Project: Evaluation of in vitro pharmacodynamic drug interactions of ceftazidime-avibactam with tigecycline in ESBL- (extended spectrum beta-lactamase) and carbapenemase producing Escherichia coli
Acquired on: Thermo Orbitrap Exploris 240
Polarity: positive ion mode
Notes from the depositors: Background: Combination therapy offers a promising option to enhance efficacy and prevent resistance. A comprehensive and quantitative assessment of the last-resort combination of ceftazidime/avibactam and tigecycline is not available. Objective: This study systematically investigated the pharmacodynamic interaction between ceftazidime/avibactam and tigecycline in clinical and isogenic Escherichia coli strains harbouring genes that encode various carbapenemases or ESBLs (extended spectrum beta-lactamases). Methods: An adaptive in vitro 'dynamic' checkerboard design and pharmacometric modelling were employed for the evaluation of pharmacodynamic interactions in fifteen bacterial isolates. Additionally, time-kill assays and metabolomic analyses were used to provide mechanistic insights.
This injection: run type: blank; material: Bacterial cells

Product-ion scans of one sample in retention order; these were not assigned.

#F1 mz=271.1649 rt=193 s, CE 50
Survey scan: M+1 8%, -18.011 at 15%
[54.9901,12], [59.4913,13], [67.1551,12], [70.0653,19], [123.7185,12], [193.6142,12]
[228.4171,100], [250.3536,14]

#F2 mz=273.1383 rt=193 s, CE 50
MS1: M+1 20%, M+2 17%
[50.0244,7], [57.6355,6], [58.8648,6], [63.4536,6], [63.4580,6], [83.0500,6]
[160.7425,6], [169.7595,7], [180.0803,10], [228.3938,11], [228.4246,100]

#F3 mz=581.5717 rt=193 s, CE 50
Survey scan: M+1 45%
[84.9090,11], [88.8177,8], [99.6123,9], [115.4988,9], [131.0407,9], [148.2087,8]
[171.2450,9], [184.2792,10], [228.4055,100], [228.4371,43], [245.8648,9]

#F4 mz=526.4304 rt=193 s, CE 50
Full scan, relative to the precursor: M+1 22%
[68.8835,87], [97.8528,84], [196.2086,100], [207.9465,95], [244.3057,83], [270.7135,96]

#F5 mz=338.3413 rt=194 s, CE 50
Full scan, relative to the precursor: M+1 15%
[61.7844,20], [83.2114,22], [129.6790,22], [228.4064,100], [232.9405,22], [330.3273,24]

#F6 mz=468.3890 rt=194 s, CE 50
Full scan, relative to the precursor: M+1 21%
[78.2524,20], [145.0871,23], [228.4055,100], [228.4362,32], [236.6458,22], [392.7938,19]

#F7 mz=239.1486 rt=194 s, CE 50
[67.5578,7], [228.3908,9], [228.4170,100]

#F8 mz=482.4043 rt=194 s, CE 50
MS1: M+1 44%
[64.9291,56], [69.0016,54], [167.2267,57], [196.6165,56], [228.4233,100], [408.1654,49]

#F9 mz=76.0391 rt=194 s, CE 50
[41.5218,97], [46.7338,99], [57.1747,100]

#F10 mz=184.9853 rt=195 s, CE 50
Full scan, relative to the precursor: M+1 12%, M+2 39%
[43.1625,75], [50.4499,80], [63.9458,100]

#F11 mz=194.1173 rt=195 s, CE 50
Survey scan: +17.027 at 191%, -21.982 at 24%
[49.3443,76], [70.3133,89], [106.6839,92], [120.5959,81], [135.0441,100]

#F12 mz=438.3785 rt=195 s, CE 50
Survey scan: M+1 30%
[57.9927,69], [95.0092,87], [155.1255,75], [244.0751,100], [313.0356,88]

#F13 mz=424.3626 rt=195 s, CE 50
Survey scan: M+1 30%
[61.9204,58], [103.8093,73], [124.4401,62], [228.4289,100], [248.8562,68]

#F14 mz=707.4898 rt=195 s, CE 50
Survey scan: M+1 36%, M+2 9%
[85.3509,13], [90.5714,12], [94.3424,12], [105.3825,11], [110.0413,12], [228.4178,100]
[270.5876,13]

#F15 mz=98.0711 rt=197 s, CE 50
[55.0538,65], [56.3537,47], [64.4659,60], [91.5172,57], [98.0712,100]

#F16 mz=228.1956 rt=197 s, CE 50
[51.9474,87], [54.7515,81], [62.1832,75], [159.3614,94], [224.3092,100]

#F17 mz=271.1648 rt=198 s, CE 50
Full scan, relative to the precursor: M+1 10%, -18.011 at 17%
[56.1092,20], [64.8981,21], [228.3978,35], [228.4290,100], [256.2403,21]

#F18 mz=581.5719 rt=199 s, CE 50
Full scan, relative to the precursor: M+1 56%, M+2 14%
[73.5973,12], [111.4357,12], [228.4032,100], [228.4365,65], [282.2812,15], [349.0224,12]

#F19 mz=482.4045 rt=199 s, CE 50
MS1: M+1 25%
[53.5715,11], [76.2244,11], [152.2561,11], [160.4657,11], [192.6339,12], [228.3977,47]
[228.4299,100], [384.5792,11]

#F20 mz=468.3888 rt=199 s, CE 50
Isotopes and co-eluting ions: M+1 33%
[54.4272,15], [77.7148,15], [105.0467,17], [135.8317,20], [155.4253,16], [159.4682,18]
[192.8080,16], [228.4115,100], [275.3531,18]

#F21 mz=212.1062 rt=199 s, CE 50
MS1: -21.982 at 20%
[54.0236,38], [58.0650,100], [71.8374,41], [117.3524,49], [148.5643,50], [168.3137,38]

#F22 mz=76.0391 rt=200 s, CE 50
[51.5564,100]

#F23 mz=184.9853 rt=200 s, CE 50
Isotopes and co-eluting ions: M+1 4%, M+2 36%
[47.6933,87], [57.6507,90], [137.7268,100], [181.8448,96]

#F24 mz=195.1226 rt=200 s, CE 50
[77.9066,100], [80.4493,73], [102.0274,79], [162.3807,72], [181.5506,78]

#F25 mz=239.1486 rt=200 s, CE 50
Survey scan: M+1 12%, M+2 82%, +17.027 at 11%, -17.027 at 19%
[68.5968,30], [70.8914,29], [72.2182,29], [228.4018,100], [228.4327,67]

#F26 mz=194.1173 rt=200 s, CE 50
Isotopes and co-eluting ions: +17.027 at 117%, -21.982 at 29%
[68.0134,92], [93.0935,100], [93.6565,92], [194.1190,80]

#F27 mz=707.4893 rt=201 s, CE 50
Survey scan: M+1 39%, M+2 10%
[174.2531,50], [215.6229,58], [228.4211,100], [229.0538,52], [574.2675,49]

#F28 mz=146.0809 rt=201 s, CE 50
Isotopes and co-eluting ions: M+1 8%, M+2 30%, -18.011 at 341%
[58.0649,99], [101.0662,100], [132.9021,83], [146.0811,89]

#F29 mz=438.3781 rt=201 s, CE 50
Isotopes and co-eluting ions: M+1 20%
[54.4841,51], [88.0055,53], [143.1116,48], [160.6931,43], [165.2430,48], [228.4035,76]
[228.4282,100], [402.0959,53]

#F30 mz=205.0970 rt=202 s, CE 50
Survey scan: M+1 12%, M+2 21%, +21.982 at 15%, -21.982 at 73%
[188.9557,100]

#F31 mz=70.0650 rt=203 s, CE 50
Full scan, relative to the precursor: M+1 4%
[51.0298,2], [70.0651,100]

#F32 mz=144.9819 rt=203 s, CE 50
[40.8455,91], [99.9265,100], [120.7266,84], [125.4817,85]

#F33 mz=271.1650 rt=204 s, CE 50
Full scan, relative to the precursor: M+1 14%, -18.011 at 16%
[70.0650,100], [86.0611,47], [112.0759,51], [134.9931,44], [195.2420,45]

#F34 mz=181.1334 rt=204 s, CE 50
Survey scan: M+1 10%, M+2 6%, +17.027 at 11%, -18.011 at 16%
[92.4479,100]

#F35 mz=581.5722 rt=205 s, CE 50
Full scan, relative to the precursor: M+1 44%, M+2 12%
[76.5697,11], [114.1504,10], [172.6827,11], [228.4176,100], [239.4034,11], [359.4167,11]
[529.5208,11]

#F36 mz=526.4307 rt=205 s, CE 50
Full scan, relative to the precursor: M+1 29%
[74.9185,92], [89.0593,88], [286.9025,100], [419.1067,96]

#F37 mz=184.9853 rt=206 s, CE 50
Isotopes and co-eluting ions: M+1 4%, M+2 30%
[51.9132,92], [52.2684,88], [58.5222,100], [62.0072,93], [88.9729,94], [102.2663,96]

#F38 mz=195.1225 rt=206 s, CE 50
[56.9093,84], [58.9090,94], [67.0370,92], [77.8740,100]

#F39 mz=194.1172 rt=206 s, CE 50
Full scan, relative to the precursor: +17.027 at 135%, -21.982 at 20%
[48.2761,70], [54.9486,71], [59.9636,66], [79.5359,76], [135.0448,100], [146.7876,65]
[148.3691,81]

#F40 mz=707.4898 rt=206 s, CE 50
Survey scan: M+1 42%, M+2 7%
[84.7642,21], [94.8829,21], [97.4282,21], [101.4613,23], [165.5651,25], [184.7346,24]
[189.6591,23], [228.4168,100], [690.8597,21]
